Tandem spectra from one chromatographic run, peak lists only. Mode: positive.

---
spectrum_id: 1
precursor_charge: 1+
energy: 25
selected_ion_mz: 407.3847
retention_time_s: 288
mz_values: [101.8503,351.3222,361.3249,407.3846]
intensity_values: [0.6,1.2,1.2,100.0]

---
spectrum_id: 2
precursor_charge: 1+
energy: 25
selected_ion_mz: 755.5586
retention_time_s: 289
mz_values: [126.0219,159.1174,161.1323,199.1483,208.0630,319.2413,337.2517,355.2623,450.2693,462.2665,480.2769,498.2890]
intensity_values: [77.0,3.5,3.5,2.1,3.7,10.9,30.3,26.3,2.1,54.9,100.0,6.0]

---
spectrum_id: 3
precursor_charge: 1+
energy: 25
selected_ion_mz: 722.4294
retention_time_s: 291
mz_values: [102.1279]
intensity_values: [100.0]

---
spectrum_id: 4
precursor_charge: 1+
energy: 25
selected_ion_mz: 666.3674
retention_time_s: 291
mz_values: [223.0515,271.2051,279.1137,335.1758,433.1527,453.1218,509.1841,565.2466,621.3092]
intensity_values: [3.2,4.8,5.2,6.3,4.7,5.7,23.4,12.3,100.0]

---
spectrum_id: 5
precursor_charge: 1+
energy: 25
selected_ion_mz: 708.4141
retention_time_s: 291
mz_values: [88.1124]
intensity_values: [100.0]

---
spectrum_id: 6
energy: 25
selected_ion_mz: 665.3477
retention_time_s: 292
mz_values: [227.2240,227.2458,301.2281,334.7365,496.2710,497.2701,509.1849,510.1881,552.3271,553.3344,609.3973,621.3106,622.3141,665.3418]
intensity_values: [20.6,14.0,20.3,10.5,46.3,52.5,31.8,19.8,12.0,40.0,30.7,100.0,80.7,16.0]

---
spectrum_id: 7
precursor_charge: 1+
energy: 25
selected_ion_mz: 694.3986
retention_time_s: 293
mz_values: [160.1476,182.9499,301.2175,509.1818,565.2362,621.3096]
intensity_values: [18.0,16.6,30.7,23.8,18.4,100.0]

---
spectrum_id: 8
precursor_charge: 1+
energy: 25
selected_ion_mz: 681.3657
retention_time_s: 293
mz_values: [159.8186,301.2174,332.3645,411.4034,433.1516,453.1232,496.2676,509.1806,510.1875,551.3276,552.3286,566.2526,608.3900,621.3048,622.3137,664.4484]
intensity_values: [4.6,12.5,5.9,6.2,6.9,5.9,22.8,21.4,17.1,7.8,32.3,10.3,28.5,15.1,100.0,16.7]

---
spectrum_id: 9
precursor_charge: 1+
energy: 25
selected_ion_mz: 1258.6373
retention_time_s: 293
mz_values: [215.1428,223.0517,271.2053,279.1134,335.1763,453.1225,509.1844,565.2468,621.3099]
intensity_values: [2.8,3.2,7.5,8.3,13.8,7.2,42.5,29.0,100.0]

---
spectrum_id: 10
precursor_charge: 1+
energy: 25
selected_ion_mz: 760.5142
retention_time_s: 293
mz_values: [139.1223,140.0678,148.0035,184.0729,301.2445,376.2595,394.2719,395.2543,484.2481,502.2584,520.2689]
intensity_values: [3.3,4.3,100.0,35.4,2.1,2.8,2.6,7.6,9.3,56.1,23.3]

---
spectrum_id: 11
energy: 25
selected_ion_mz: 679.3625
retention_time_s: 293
mz_values: [195.8514,226.8177,301.2104,301.2426,528.9160]
intensity_values: [39.4,100.0,45.1,42.9,46.4]

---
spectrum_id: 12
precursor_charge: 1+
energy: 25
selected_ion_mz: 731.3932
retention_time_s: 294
mz_values: [111.0918]
intensity_values: [100.0]

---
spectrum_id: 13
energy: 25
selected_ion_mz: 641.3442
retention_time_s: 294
mz_values: [76.0127,93.8889,168.0613,223.0518,224.0554,273.2129,280.1174,301.2101,301.2403,313.7997,336.1791,337.1802,455.1255,456.1290,510.1892,511.1902,512.1933,567.2479,568.2549,595.4310,624.3179]
intensity_values: [5.1,5.2,7.1,10.0,7.0,8.9,9.3,9.1,7.8,6.7,15.2,11.2,10.7,12.3,13.2,41.4,66.7,20.6,36.1,8.5,100.0]

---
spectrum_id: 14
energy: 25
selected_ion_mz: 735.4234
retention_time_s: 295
mz_values: [113.1074,115.0865,115.1230,184.0728,229.8782]
intensity_values: [2.6,2.2,100.0,4.0,2.1]

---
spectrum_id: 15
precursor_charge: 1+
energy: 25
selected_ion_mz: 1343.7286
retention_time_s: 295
mz_values: [102.1279,103.1313,200.8824,980.6586]
intensity_values: [100.0,10.5,2.6,2.7]

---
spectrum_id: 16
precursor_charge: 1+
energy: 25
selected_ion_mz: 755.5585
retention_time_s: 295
mz_values: [126.0217,159.1162,161.1318,208.0630,301.2424,309.2570,319.2399,337.2513,355.2620,462.2662,480.2765,498.2884]
intensity_values: [73.0,3.8,3.4,3.0,3.6,2.1,9.6,28.3,23.9,53.9,100.0,5.1]

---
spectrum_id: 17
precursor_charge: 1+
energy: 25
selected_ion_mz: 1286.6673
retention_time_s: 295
mz_values: [271.2050,279.1143,335.1761,509.1840,565.2457,621.3095,666.3678]
intensity_values: [2.5,2.1,4.0,12.8,10.5,100.0,11.7]

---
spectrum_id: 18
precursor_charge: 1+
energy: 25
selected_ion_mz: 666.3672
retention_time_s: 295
mz_values: [223.0511,272.2066,280.1165,336.1797,337.1820,434.1575,435.1577,454.1255,455.1282,510.1873,511.1906,566.2517,567.2527,622.3134,623.3158]
intensity_values: [2.1,2.2,2.0,3.1,2.3,2.6,2.2,2.6,2.8,9.0,14.5,3.4,9.4,12.4,100.0]

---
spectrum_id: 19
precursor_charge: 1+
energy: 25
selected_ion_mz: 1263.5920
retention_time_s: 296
mz_values: [643.2910,684.3190]
intensity_values: [100.0,4.1]

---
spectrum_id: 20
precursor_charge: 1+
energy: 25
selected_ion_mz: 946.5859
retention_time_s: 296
mz_values: [81.0702,95.0858,199.1514,213.1668,227.0550,266.2836,301.2179,309.2601,326.2866,440.3004,621.3051]
intensity_values: [3.4,3.9,3.6,3.5,4.7,4.8,3.5,30.2,100.0,2.5,4.4]

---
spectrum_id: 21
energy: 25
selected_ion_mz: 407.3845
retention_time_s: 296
mz_values: [98.0709,101.8493,234.2423,238.9752,269.8929,301.2102,301.2460,351.3218,361.3272,407.3848]
intensity_values: [1.0,0.9,1.1,0.9,1.1,1.9,1.9,1.1,1.1,100.0]

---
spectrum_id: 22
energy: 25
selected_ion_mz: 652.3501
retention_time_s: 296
mz_values: [215.1432,223.0512,228.1917,271.2045,279.1137,335.1750,433.1523,453.1208,509.1844,565.2446,621.3094]
intensity_values: [2.7,3.8,3.0,3.9,6.3,7.2,4.4,8.1,27.5,13.8,100.0]

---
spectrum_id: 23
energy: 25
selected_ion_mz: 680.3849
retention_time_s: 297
mz_values: [271.2054,279.1139,301.2323,335.1761,433.1551,439.2005,453.1239,495.2661,509.1842,551.3274,565.2458,607.3908,621.1934,621.3097,663.4523,680.3919]
intensity_values: [4.3,4.9,3.4,4.2,4.3,3.0,3.6,18.0,22.0,26.3,12.0,20.1,3.2,100.0,10.4,2.9]

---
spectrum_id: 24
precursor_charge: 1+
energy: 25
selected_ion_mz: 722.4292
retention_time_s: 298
mz_values: [102.1279]
intensity_values: [100.0]

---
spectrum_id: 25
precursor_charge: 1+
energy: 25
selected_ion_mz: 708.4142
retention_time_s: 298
mz_values: [88.1124]
intensity_values: [100.0]

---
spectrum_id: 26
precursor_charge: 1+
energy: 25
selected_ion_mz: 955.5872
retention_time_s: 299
mz_values: [184.0718,265.7899,301.2327,330.8400,600.9149,677.4029,703.4173,955.5864]
intensity_values: [1.3,0.6,2.0,0.6,0.6,1.6,1.2,100.0]

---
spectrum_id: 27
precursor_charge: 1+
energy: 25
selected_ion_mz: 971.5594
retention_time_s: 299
mz_values: [107.9488,107.9559,166.7988,239.8726,242.8801,268.2965,301.2409,696.6398,773.0270,945.2194,971.5594]
intensity_values: [3.2,1.6,1.5,1.6,1.7,1.7,3.1,1.6,2.2,1.7,100.0]

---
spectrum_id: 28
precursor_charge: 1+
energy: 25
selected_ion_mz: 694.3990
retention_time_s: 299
mz_values: [106.0269,120.1158,255.0706,276.8984,301.2185,301.2534,621.3090]
intensity_values: [17.2,16.5,21.8,20.0,40.1,20.4,100.0]

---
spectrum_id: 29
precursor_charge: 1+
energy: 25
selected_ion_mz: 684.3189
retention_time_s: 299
mz_values: [225.0418,226.7982,239.0943,299.0644,355.0692,359.0284,429.0873,643.2914,684.3098]
intensity_values: [2.4,2.6,2.0,2.1,3.9,8.0,4.0,100.0,2.9]

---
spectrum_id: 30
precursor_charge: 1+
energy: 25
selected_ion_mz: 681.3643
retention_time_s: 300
mz_values: [83.9348,109.8760,273.9040,301.2378,495.2644,496.2675,509.1844,510.1866,551.3215,552.3309,567.6537,608.3867,621.3037,622.3132,664.4523]
intensity_values: [6.7,6.6,7.2,18.3,13.0,21.8,11.2,14.8,6.6,36.5,6.9,30.7,17.2,100.0,21.1]

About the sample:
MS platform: Thermo Q Exactive Plus Orbitrap
This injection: method: positive mode, reversed phase C18; run type: pooled QC; material: Liver; chromatography: Reversed phase; ACQUITY UPLC CSH C18 (100 x 2.1mm,1.7um)
Data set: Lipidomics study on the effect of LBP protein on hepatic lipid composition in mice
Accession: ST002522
